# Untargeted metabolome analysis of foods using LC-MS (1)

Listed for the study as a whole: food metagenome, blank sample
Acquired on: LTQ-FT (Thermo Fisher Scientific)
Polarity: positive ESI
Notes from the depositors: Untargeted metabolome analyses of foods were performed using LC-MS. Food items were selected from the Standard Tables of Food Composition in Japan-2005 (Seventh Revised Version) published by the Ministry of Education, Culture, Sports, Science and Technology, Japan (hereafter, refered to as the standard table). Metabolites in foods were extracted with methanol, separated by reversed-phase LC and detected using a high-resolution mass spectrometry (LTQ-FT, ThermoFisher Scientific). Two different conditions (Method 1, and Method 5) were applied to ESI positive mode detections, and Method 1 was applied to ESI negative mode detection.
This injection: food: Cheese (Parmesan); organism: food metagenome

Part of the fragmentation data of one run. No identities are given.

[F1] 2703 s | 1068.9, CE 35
[881.5,36%]|[894.8,19%]|[900.5,77%]|[901.8,19%]|[911.6,49%]|[937.6,29%]|[943.1,28%]|[997.7,100%]|[1004.8,48%]|[1035.2,52%]|[1036.1,19%]|[1047.4,59%]

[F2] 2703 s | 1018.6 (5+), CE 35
[762.0,17%]|[795.0,20%]|[893.3,13%]|[897.2,12%]|[902.3,11%]|[903.3,30%]|[936.4,13%]|[1142.3,27%]|[1153.6,11%]|[1192.0,21%]|[1206.9,15%]|[1354.3,15%]|[1403.6,12%]|[1899.4,11%]|[1904.8,16%]|[1920.8,18%]|[1922.6,13%]|[1924.9,13%]|[1927.9,12%]|[1929.7,23%]|[1932.7,20%]|[1933.3,46%]|[1945.2,22%]|[1946.6,12%]|[1954.7,80%]|[1964.2,16%]|[1970.5,36%]|[1972.5,15%]|[1973.3,56%]|[1978.6,100%]|[1986.3,78%]|[1988.4,17%]|[1989.1,12%]|[1992.7,37%]|[1996.1,31%]|[1997.0,47%]

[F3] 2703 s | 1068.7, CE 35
[838.0,24%]|[881.5,34%]|[900.5,100%]|[911.6,52%]|[937.3,44%]|[997.6,69%]|[1011.8,26%]|[1034.9,25%]|[1035.7,35%]|[1047.4,24%]

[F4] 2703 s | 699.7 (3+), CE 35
[267.2,3%]|[295.0,8%]|[296.0,1%]|[394.2,4%]|[437.2,3%]|[465.2,5%]|[466.3,1%]|[569.0,1%]|[817.1,47%]|[817.7,19%]|[852.5,20%]|[853.2,21%]|[902.3,100%]|[976.0,2%]|[1864.2,1%]|[1922.4,1%]|[1929.6,3%]|[1931.1,1%]|[1944.6,2%]|[1946.2,2%]|[1948.4,3%]|[1949.5,1%]|[1955.1,2%]|[1969.5,1%]|[1973.9,5%]|[1975.0,3%]|[1977.8,1%]|[1979.2,1%]|[1981.8,11%]|[1995.2,4%]|[1997.6,4%]

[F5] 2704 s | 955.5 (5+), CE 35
[761.7,42%]|[816.8,11%]|[825.8,30%]|[852.5,16%]|[889.6,20%]|[895.2,37%]|[907.2,100%]|[908.1,20%]|[987.6,19%]|[1027.1,11%]|[1041.5,11%]|[1042.2,15%]|[1045.1,21%]|[1045.7,34%]|[1084.5,43%]|[1096.0,29%]|[1100.8,18%]|[1109.4,32%]|[1145.1,24%]|[1226.0,18%]|[1359.9,11%]|[1904.3,15%]|[1923.9,15%]|[1941.6,22%]|[1944.8,31%]|[1947.5,12%]|[1957.6,33%]|[1966.4,24%]|[1967.5,52%]|[1975.5,17%]|[1980.2,16%]|[1987.6,13%]|[1991.7,44%]|[1994.9,38%]|[1997.2,20%]|[1999.3,67%]

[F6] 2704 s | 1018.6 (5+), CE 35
[762.0,11%]|[794.9,19%]|[888.2,17%]|[893.4,12%]|[903.1,35%]|[903.8,15%]|[936.3,31%]|[1142.4,76%]|[1153.7,14%]|[1192.0,33%]|[1354.1,11%]|[1403.8,8%]|[1893.6,35%]|[1894.8,16%]|[1923.0,47%]|[1929.7,83%]|[1930.6,10%]|[1936.6,19%]|[1941.2,9%]|[1949.7,12%]|[1951.5,29%]|[1953.0,12%]|[1956.3,39%]|[1957.5,26%]|[1958.6,14%]|[1961.7,77%]|[1966.9,23%]|[1969.9,24%]|[1976.0,65%]|[1977.8,11%]|[1978.5,17%]|[1979.3,100%]|[1985.3,20%]|[1988.0,11%]|[1993.4,13%]|[1995.3,39%]

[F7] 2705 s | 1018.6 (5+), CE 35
[678.5,4%]|[902.8,17%]|[1272.4,4%]|[1762.7,6%]|[1784.9,4%]|[1835.1,14%]|[1854.0,7%]|[1898.8,6%]|[1900.5,21%]|[1901.5,4%]|[1904.7,7%]|[1920.1,7%]|[1922.6,24%]|[1924.0,17%]|[1928.8,4%]|[1929.7,26%]|[1939.1,15%]|[1940.4,13%]|[1953.0,4%]|[1956.3,10%]|[1957.5,9%]|[1964.8,14%]|[1971.6,8%]|[1972.5,10%]|[1974.4,26%]|[1976.1,14%]|[1977.2,6%]|[1979.1,27%]|[1980.1,8%]|[1982.4,5%]|[1990.0,16%]|[1991.3,10%]|[1993.3,10%]|[1994.2,7%]|[1997.7,9%]|[1999.9,100%]

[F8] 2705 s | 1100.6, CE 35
[337.2,5%]|[365.1,10%]|[462.4,2%]|[464.2,2%]|[480.0,1%]|[576.5,2%]|[577.4,17%]|[594.4,95%]|[609.5,16%]|[627.5,4%]|[661.4,2%]|[724.4,2%]|[741.4,3%]|[821.4,12%]|[838.5,100%]|[843.5,7%]|[853.4,2%]|[871.4,68%]|[968.5,5%]|[1001.6,3%]|[1016.0,2%]|[1065.5,1%]|[1070.6,2%]|[1072.2,2%]|[1083.0,34%]|[1083.7,53%]

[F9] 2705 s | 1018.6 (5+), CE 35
[762.0,14%]|[804.9,6%]|[870.4,6%]|[888.0,19%]|[888.8,12%]|[893.7,13%]|[897.9,8%]|[903.3,16%]|[904.1,6%]|[930.7,7%]|[936.5,37%]|[962.8,8%]|[1073.9,5%]|[1142.5,100%]|[1153.9,6%]|[1156.5,6%]|[1191.9,13%]|[1206.8,18%]|[1241.4,9%]|[1305.1,5%]|[1339.4,9%]|[1354.4,7%]|[1404.4,12%]|[1962.2,8%]|[1968.2,8%]|[1969.9,20%]|[1976.9,26%]|[1977.8,8%]|[1978.6,9%]|[1985.7,14%]|[1986.4,6%]|[1987.4,7%]|[1995.3,5%]|[1996.4,13%]|[1998.1,51%]|[1999.8,11%]

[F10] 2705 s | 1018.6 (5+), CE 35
[902.8,4%]|[1191.4,4%]|[1845.5,4%]|[1858.7,5%]|[1865.5,10%]|[1870.3,4%]|[1877.5,14%]|[1887.4,13%]|[1910.9,5%]|[1918.7,4%]|[1921.5,6%]|[1930.4,15%]|[1935.5,5%]|[1936.4,22%]|[1942.1,12%]|[1957.9,50%]|[1962.4,30%]|[1964.8,14%]|[1966.4,4%]|[1969.0,9%]|[1969.8,65%]|[1970.6,55%]|[1972.6,12%]|[1975.3,22%]|[1978.2,49%]|[1980.1,5%]|[1983.2,21%]|[1984.8,10%]|[1985.8,7%]|[1986.8,100%]|[1989.2,83%]|[1993.1,5%]|[1995.0,6%]|[1996.5,6%]|[1998.6,38%]|[1999.6,27%]

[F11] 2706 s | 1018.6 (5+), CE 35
[762.0,31%]|[794.8,9%]|[804.8,14%]|[879.6,5%]|[888.2,39%]|[893.3,9%]|[903.0,13%]|[936.4,20%]|[1032.6,5%]|[1142.4,100%]|[1153.6,5%]|[1191.7,13%]|[1206.9,30%]|[1241.2,5%]|[1304.8,7%]|[1339.5,19%]|[1354.0,9%]|[1403.7,14%]|[1404.5,7%]|[1842.6,21%]|[1861.8,10%]|[1865.9,38%]|[1887.5,10%]|[1905.9,9%]|[1907.0,5%]|[1929.1,4%]|[1931.7,8%]|[1943.0,11%]|[1957.7,14%]|[1974.9,8%]|[1976.0,11%]|[1982.2,6%]|[1984.9,40%]|[1986.7,15%]|[1995.4,7%]|[1997.2,10%]

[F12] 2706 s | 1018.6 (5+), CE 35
[795.0,11%]|[1142.2,10%]|[1826.7,10%]|[1877.1,12%]|[1896.9,33%]|[1899.3,10%]|[1902.2,10%]|[1915.9,34%]|[1922.8,20%]|[1924.7,21%]|[1927.9,20%]|[1931.1,29%]|[1932.7,15%]|[1941.6,17%]|[1946.3,22%]|[1949.1,12%]|[1950.1,9%]|[1953.4,51%]|[1954.6,45%]|[1957.1,14%]|[1958.6,36%]|[1961.7,30%]|[1965.3,25%]|[1966.1,14%]|[1968.8,36%]|[1970.8,100%]|[1975.6,31%]|[1978.6,30%]|[1979.5,17%]|[1986.5,25%]|[1990.1,21%]|[1993.2,10%]|[1994.1,25%]|[1996.6,39%]|[1997.9,84%]|[1998.7,20%]

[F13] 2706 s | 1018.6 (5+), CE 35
[762.1,20%]|[805.1,9%]|[870.4,8%]|[888.2,26%]|[893.4,17%]|[894.2,5%]|[902.9,7%]|[903.6,16%]|[936.4,31%]|[962.8,6%]|[1142.5,100%]|[1143.4,18%]|[1191.9,10%]|[1198.0,6%]|[1207.0,22%]|[1207.9,5%]|[1241.5,9%]|[1339.2,5%]|[1339.9,6%]|[1354.6,12%]|[1404.1,14%]|[1904.6,5%]|[1936.5,9%]|[1942.2,17%]|[1954.0,14%]|[1961.4,15%]|[1962.3,7%]|[1971.7,5%]|[1974.3,14%]|[1977.4,18%]|[1986.4,8%]|[1987.7,10%]|[1991.6,7%]|[1993.5,15%]|[1997.2,19%]|[1999.3,10%]

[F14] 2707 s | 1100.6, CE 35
[337.3,3%]|[365.3,7%]|[440.4,1%]|[576.8,1%]|[577.4,12%]|[594.4,100%]|[604.3,1%]|[609.5,11%]|[627.5,5%]|[661.5,2%]|[741.6,2%]|[758.5,1%]|[774.6,1%]|[820.9,2%]|[821.6,8%]|[838.4,100%]|[843.4,2%]|[853.6,1%]|[871.5,76%]|[968.5,5%]|[986.6,1%]|[1001.7,5%]|[1056.0,1%]|[1065.5,1%]|[1082.0,4%]|[1083.5,77%]

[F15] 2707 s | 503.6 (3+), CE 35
[249.2,6%]|[277.1,5%]|[488.9,3%]|[588.8,2%]|[617.1,100%]|[618.0,1%]|[673.5,5%]|[674.1,3%]

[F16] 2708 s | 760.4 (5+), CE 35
[1806.0,3%]|[1810.3,5%]|[1826.5,3%]|[1871.3,4%]|[1873.7,3%]|[1889.9,7%]|[1901.7,10%]|[1906.8,4%]|[1932.4,14%]|[1939.3,24%]|[1945.5,11%]|[1947.8,10%]|[1951.0,4%]|[1952.0,5%]|[1957.9,4%]|[1959.0,3%]|[1960.2,4%]|[1966.9,3%]|[1970.3,100%]|[1971.1,3%]|[1973.6,16%]|[1974.8,6%]|[1976.6,13%]|[1977.3,13%]|[1978.3,4%]|[1979.2,9%]|[1982.8,5%]|[1985.2,5%]|[1988.8,11%]|[1990.1,5%]|[1991.8,43%]|[1992.8,21%]|[1994.3,3%]|[1996.5,14%]|[1998.5,12%]|[1999.5,3%]

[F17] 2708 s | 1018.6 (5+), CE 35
[902.6,12%]|[1142.3,6%]|[1823.2,12%]|[1857.8,8%]|[1867.1,9%]|[1892.4,6%]|[1903.4,22%]|[1905.1,8%]|[1918.8,12%]|[1921.4,10%]|[1927.7,35%]|[1930.1,17%]|[1933.7,10%]|[1939.9,14%]|[1954.2,14%]|[1962.7,6%]|[1964.1,17%]|[1966.5,6%]|[1967.8,9%]|[1970.8,16%]|[1973.6,18%]|[1975.0,39%]|[1975.8,6%]|[1977.8,37%]|[1978.7,22%]|[1980.7,100%]|[1985.4,20%]|[1988.5,6%]|[1989.8,20%]|[1992.5,41%]|[1993.8,39%]|[1994.6,19%]|[1995.5,33%]|[1996.8,7%]|[1998.6,8%]|[1999.9,45%]

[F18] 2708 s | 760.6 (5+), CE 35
[727.4,7%]|[766.7,12%]|[965.1,11%]|[1022.0,7%]|[1830.0,27%]|[1855.4,19%]|[1892.2,40%]|[1901.4,21%]|[1907.8,13%]|[1909.9,7%]|[1928.6,6%]|[1934.4,8%]|[1935.9,8%]|[1936.6,6%]|[1941.6,6%]|[1945.8,14%]|[1946.6,10%]|[1950.1,37%]|[1953.1,6%]|[1954.4,8%]|[1958.2,63%]|[1959.3,7%]|[1960.6,7%]|[1965.7,29%]|[1972.4,10%]|[1973.5,26%]|[1975.4,16%]|[1979.1,8%]|[1982.1,100%]|[1984.9,48%]|[1987.2,51%]|[1988.3,10%]|[1993.3,21%]|[1994.3,16%]|[1996.5,23%]|[1999.8,19%]

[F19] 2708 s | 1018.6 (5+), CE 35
[762.1,36%]|[870.5,6%]|[888.2,34%]|[889.0,10%]|[893.7,24%]|[903.3,23%]|[904.0,6%]|[930.5,7%]|[936.3,49%]|[937.1,11%]|[963.1,9%]|[1142.3,78%]|[1142.9,100%]|[1191.8,8%]|[1192.6,9%]|[1198.1,6%]|[1207.0,23%]|[1207.8,7%]|[1241.3,6%]|[1339.6,10%]|[1340.2,7%]|[1354.9,7%]|[1404.3,14%]|[1405.0,7%]|[1917.9,8%]|[1927.5,6%]|[1933.4,6%]|[1943.3,6%]|[1960.2,7%]|[1962.7,8%]|[1979.9,7%]|[1988.5,10%]|[1990.2,6%]|[1993.1,6%]|[1998.2,7%]|[1999.5,8%]

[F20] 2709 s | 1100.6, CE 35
[337.2,5%]|[365.3,6%]|[462.3,1%]|[576.3,3%]|[577.3,13%]|[594.4,99%]|[604.5,2%]|[609.4,12%]|[627.4,4%]|[661.6,1%]|[729.3,1%]|[741.5,2%]|[772.5,1%]|[820.7,2%]|[821.5,14%]|[838.5,100%]|[843.6,5%]|[853.8,2%]|[871.5,67%]|[968.6,4%]|[984.8,1%]|[986.4,2%]|[1001.5,5%]|[1065.7,1%]|[1083.0,23%]|[1083.7,51%]

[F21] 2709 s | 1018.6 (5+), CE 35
[762.4,27%]|[805.5,5%]|[870.5,6%]|[888.0,15%]|[888.7,21%]|[893.4,12%]|[894.1,7%]|[897.7,4%]|[903.5,24%]|[930.6,5%]|[936.6,43%]|[963.0,11%]|[1099.8,4%]|[1142.5,100%]|[1143.4,34%]|[1192.0,7%]|[1192.8,4%]|[1198.3,4%]|[1206.6,9%]|[1207.4,27%]|[1339.9,11%]|[1354.4,8%]|[1404.1,10%]|[1405.0,7%]|[1889.1,7%]|[1905.7,7%]|[1908.1,12%]|[1914.8,5%]|[1927.9,4%]|[1951.4,4%]|[1962.8,5%]|[1972.9,11%]|[1985.2,9%]|[1990.8,4%]|[1992.7,9%]|[1998.7,5%]

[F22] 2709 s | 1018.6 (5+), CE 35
[1823.7,12%]|[1852.0,7%]|[1877.7,7%]|[1889.2,39%]|[1892.0,10%]|[1907.7,10%]|[1913.8,9%]|[1926.0,38%]|[1940.0,12%]|[1943.5,14%]|[1944.2,10%]|[1952.7,62%]|[1954.3,16%]|[1958.7,14%]|[1962.1,14%]|[1964.0,33%]|[1968.1,8%]|[1969.4,12%]|[1970.5,13%]|[1975.0,31%]|[1977.4,36%]|[1978.4,64%]|[1980.4,10%]|[1983.5,12%]|[1985.7,83%]|[1987.5,11%]|[1989.3,19%]|[1990.4,100%]|[1991.1,11%]|[1991.8,12%]|[1993.3,34%]|[1994.2,20%]|[1995.2,24%]|[1996.7,17%]|[1998.2,15%]|[1999.1,54%]

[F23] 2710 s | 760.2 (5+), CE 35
[1886.6,55%]|[1900.1,15%]|[1908.4,15%]|[1917.9,20%]|[1926.1,20%]|[1926.9,52%]|[1930.3,38%]|[1931.5,17%]|[1937.0,41%]|[1937.8,75%]|[1948.4,15%]|[1950.3,20%]|[1951.7,30%]|[1953.2,26%]|[1955.0,91%]|[1956.7,23%]|[1957.9,33%]|[1961.2,18%]|[1963.4,30%]|[1965.7,100%]|[1967.4,19%]|[1969.6,25%]|[1977.2,45%]|[1978.1,77%]|[1982.4,19%]|[1985.9,29%]|[1986.6,23%]|[1987.4,14%]|[1989.4,24%]|[1992.2,15%]|[1993.2,16%]|[1994.1,30%]|[1995.2,20%]|[1996.1,15%]|[1998.8,19%]|[1999.5,25%]

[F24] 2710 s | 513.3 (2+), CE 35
[199.1,4%]|[245.2,25%]|[355.3,2%]|[356.2,1%]|[373.2,18%]|[405.5,2%]|[414.3,34%]|[415.1,1%]|[486.3,2%]|[540.4,5%]|[583.5,13%]|[653.4,36%]|[730.4,2%]|[781.5,100%]|[827.6,33%]

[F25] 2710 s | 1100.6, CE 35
[337.2,5%]|[365.3,10%]|[434.3,1%]|[462.3,1%]|[577.3,16%]|[578.4,3%]|[594.4,100%]|[595.4,25%]|[609.4,10%]|[610.5,3%]|[627.3,7%]|[628.4,2%]|[661.5,2%]|[741.5,3%]|[742.5,2%]|[821.3,7%]|[822.5,5%]|[838.5,92%]|[839.5,42%]|[843.5,3%]|[844.3,2%]|[854.6,2%]|[871.5,60%]|[872.6,30%]|[968.6,5%]|[969.5,2%]|[991.7,2%]|[1001.2,2%]|[1002.1,2%]|[1002.9,2%]|[1044.3,1%]|[1065.6,2%]|[1066.6,1%]|[1082.4,6%]|[1083.5,71%]|[1084.6,38%]

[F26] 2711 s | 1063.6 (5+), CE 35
[1094.6,11%]|[1763.0,17%]|[1839.7,59%]|[1850.9,12%]|[1869.5,11%]|[1886.9,16%]|[1901.2,12%]|[1902.4,100%]|[1928.9,13%]|[1932.5,9%]|[1942.5,26%]|[1945.4,24%]|[1947.4,17%]|[1949.5,12%]|[1951.5,16%]|[1955.5,12%]|[1961.0,11%]|[1962.8,52%]|[1969.7,12%]|[1971.2,12%]|[1972.2,21%]|[1973.1,19%]|[1974.9,21%]|[1976.7,32%]|[1979.9,14%]|[1980.9,10%]|[1983.7,17%]|[1984.3,29%]|[1985.6,20%]|[1987.4,50%]|[1990.7,33%]|[1992.3,16%]|[1995.8,64%]|[1996.9,28%]|[1998.6,23%]|[1999.7,16%]

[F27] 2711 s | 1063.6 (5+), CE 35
[1757.3,15%]|[1851.1,12%]|[1865.8,12%]|[1874.8,47%]|[1877.4,16%]|[1888.3,14%]|[1904.0,20%]|[1920.7,24%]|[1924.5,14%]|[1927.3,17%]|[1931.5,12%]|[1933.9,12%]|[1940.2,24%]|[1942.7,93%]|[1945.6,24%]|[1950.3,96%]|[1951.0,15%]|[1953.1,43%]|[1957.2,27%]|[1965.0,100%]|[1967.9,17%]|[1969.2,18%]|[1970.6,13%]|[1972.5,35%]|[1976.1,67%]|[1979.5,34%]|[1980.1,71%]|[1981.1,37%]|[1984.3,13%]|[1985.7,85%]|[1986.7,22%]|[1989.6,32%]|[1991.7,38%]|[1997.4,13%]|[1998.6,15%]|[1999.6,66%]

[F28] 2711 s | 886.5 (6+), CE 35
[738.9,5%]|[803.9,8%]|[844.5,5%]|[845.2,9%]|[850.5,6%]|[868.2,12%]|[896.2,9%]|[949.6,5%]|[981.7,5%]|[1020.6,6%]|[1791.5,5%]|[1793.3,6%]|[1873.4,5%]|[1889.6,26%]|[1910.5,30%]|[1926.4,5%]|[1934.5,21%]|[1937.2,5%]|[1948.7,7%]|[1953.2,6%]|[1955.1,21%]|[1961.5,7%]|[1963.1,20%]|[1966.2,5%]|[1966.9,51%]|[1973.2,9%]|[1975.0,16%]|[1976.2,16%]|[1977.7,6%]|[1983.3,9%]|[1987.5,100%]|[1988.2,35%]|[1989.5,12%]|[1996.8,13%]|[1998.0,28%]|[1999.6,72%]

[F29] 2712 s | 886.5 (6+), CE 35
[804.0,5%]|[1100.0,6%]|[1142.6,6%]|[1850.9,19%]|[1861.4,6%]|[1900.9,6%]|[1929.8,7%]|[1939.8,5%]|[1942.0,17%]|[1942.8,7%]|[1945.3,6%]|[1946.2,8%]|[1947.5,15%]|[1948.7,6%]|[1951.2,23%]|[1953.7,32%]|[1960.8,8%]|[1962.5,6%]|[1965.3,7%]|[1967.4,21%]|[1971.2,6%]|[1972.2,30%]|[1976.1,7%]|[1977.2,13%]|[1981.2,12%]|[1983.6,6%]|[1984.7,6%]|[1987.1,8%]|[1987.8,6%]|[1989.7,5%]|[1991.0,61%]|[1992.3,28%]|[1994.1,100%]|[1994.7,64%]|[1998.8,73%]|[1999.9,31%]

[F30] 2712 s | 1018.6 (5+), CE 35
[1852.9,44%]|[1861.5,6%]|[1886.4,5%]|[1893.4,100%]|[1895.8,8%]|[1900.0,23%]|[1910.8,21%]|[1922.5,7%]|[1938.2,30%]|[1939.5,36%]|[1942.0,12%]|[1947.6,19%]|[1949.5,8%]|[1954.7,8%]|[1955.5,9%]|[1959.5,10%]|[1960.4,15%]|[1961.0,5%]|[1965.6,13%]|[1968.2,47%]|[1971.3,7%]|[1976.7,30%]|[1978.3,13%]|[1979.6,6%]|[1981.7,6%]|[1982.7,16%]|[1984.8,16%]|[1985.8,17%]|[1989.0,21%]|[1989.7,47%]|[1990.4,19%]|[1991.5,30%]|[1992.2,12%]|[1994.0,16%]|[1997.2,34%]|[1997.8,9%]

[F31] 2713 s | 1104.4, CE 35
[854.6,24%]|[880.2,28%]|[881.7,43%]|[894.8,26%]|[900.2,39%]|[900.8,46%]|[911.6,100%]|[912.7,31%]|[943.2,29%]|[995.7,35%]|[997.3,39%]|[998.0,60%]|[1035.2,63%]|[1038.6,36%]|[1053.8,26%]|[1076.0,74%]|[1089.3,27%]|[1089.9,27%]

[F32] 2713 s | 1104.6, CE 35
[881.2,22%]|[881.9,26%]|[900.5,68%]|[901.3,31%]|[909.1,22%]|[911.6,100%]|[912.6,45%]|[937.4,39%]|[995.7,51%]|[997.7,68%]|[1035.2,49%]|[1038.5,21%]|[1053.4,40%]|[1076.1,40%]|[1076.9,24%]|[1080.2,23%]|[1089.7,56%]

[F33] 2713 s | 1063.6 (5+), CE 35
[1745.2,11%]|[1852.3,8%]|[1871.6,8%]|[1905.4,8%]|[1909.4,28%]|[1921.1,7%]|[1922.3,48%]|[1924.4,30%]|[1927.1,25%]|[1932.7,9%]|[1934.3,24%]|[1936.5,11%]|[1937.9,16%]|[1940.6,54%]|[1942.1,12%]|[1946.2,21%]|[1948.5,16%]|[1955.5,8%]|[1957.8,9%]|[1962.3,32%]|[1964.3,21%]|[1972.0,8%]|[1973.2,15%]|[1974.4,19%]|[1977.6,37%]|[1978.7,7%]|[1982.1,8%]|[1984.8,8%]|[1986.8,35%]|[1988.9,30%]|[1990.4,10%]|[1992.4,44%]|[1993.1,12%]|[1995.3,11%]|[1996.2,40%]|[1999.0,100%]

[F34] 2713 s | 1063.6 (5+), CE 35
[1821.5,9%]|[1833.3,7%]|[1845.7,48%]|[1887.1,10%]|[1887.9,13%]|[1894.8,14%]|[1902.5,8%]|[1905.9,39%]|[1913.1,16%]|[1915.3,6%]|[1916.9,68%]|[1917.7,10%]|[1923.6,7%]|[1938.0,80%]|[1946.3,7%]|[1952.8,27%]|[1957.9,6%]|[1960.3,7%]|[1962.1,24%]|[1967.0,13%]|[1968.6,17%]|[1973.2,27%]|[1976.3,8%]|[1976.9,35%]|[1978.5,12%]|[1979.5,7%]|[1980.8,8%]|[1982.0,27%]|[1983.8,7%]|[1984.6,9%]|[1985.8,11%]|[1987.3,19%]|[1994.2,100%]|[1995.2,8%]|[1998.8,8%]|[1999.8,6%]

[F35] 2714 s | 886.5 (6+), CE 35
[736.7,16%]|[800.8,8%]|[804.1,50%]|[807.9,15%]|[850.5,26%]|[868.3,26%]|[871.5,11%]|[958.9,9%]|[982.0,35%]|[1009.1,14%]|[1282.7,14%]|[1924.2,34%]|[1942.5,100%]|[1943.6,16%]|[1947.2,9%]|[1948.6,9%]|[1949.8,21%]|[1950.9,31%]|[1955.1,8%]|[1962.7,11%]|[1964.9,63%]|[1966.3,10%]|[1967.2,18%]|[1969.2,25%]|[1971.1,17%]|[1973.9,28%]|[1976.0,13%]|[1978.4,23%]|[1985.0,9%]|[1985.6,11%]|[1986.8,14%]|[1988.2,17%]|[1989.4,9%]|[1991.5,15%]|[1994.1,43%]|[1999.3,11%]

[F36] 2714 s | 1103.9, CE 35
[881.4,34%]|[894.7,22%]|[900.5,57%]|[909.0,22%]|[911.6,75%]|[912.6,30%]|[937.6,34%]|[943.3,27%]|[995.8,22%]|[997.6,100%]|[998.4,21%]|[1035.2,39%]|[1035.8,25%]|[1038.8,25%]|[1053.4,29%]|[1076.1,45%]|[1089.8,54%]

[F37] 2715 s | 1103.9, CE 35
[881.7,44%]|[894.6,17%]|[900.4,50%]|[909.0,25%]|[911.6,84%]|[912.7,26%]|[937.3,19%]|[943.2,36%]|[995.5,39%]|[997.7,100%]|[1035.3,29%]|[1038.8,39%]|[1053.4,25%]|[1076.3,51%]|[1089.4,56%]

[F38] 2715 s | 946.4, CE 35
[661.4,10%]|[720.4,7%]|[817.4,7%]|[839.5,18%]|[854.5,6%]|[880.4,100%]|[881.3,40%]|[881.9,31%]|[900.6,83%]|[901.4,9%]|[908.4,19%]|[909.2,46%]|[911.7,14%]|[931.6,8%]

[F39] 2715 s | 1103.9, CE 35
[881.5,39%]|[900.5,68%]|[911.6,100%]|[912.6,22%]|[937.4,29%]|[943.1,24%]|[995.4,34%]|[997.6,88%]|[1035.2,45%]|[1053.0,26%]|[1076.3,56%]|[1086.5,30%]|[1089.8,41%]

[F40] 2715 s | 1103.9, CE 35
[880.5,33%]|[881.6,58%]|[900.6,78%]|[909.1,38%]|[911.7,100%]|[912.7,42%]|[995.7,36%]|[997.5,95%]|[1035.2,40%]|[1035.9,22%]|[1038.7,21%]|[1053.5,30%]|[1076.4,30%]|[1089.4,30%]|[1090.0,37%]
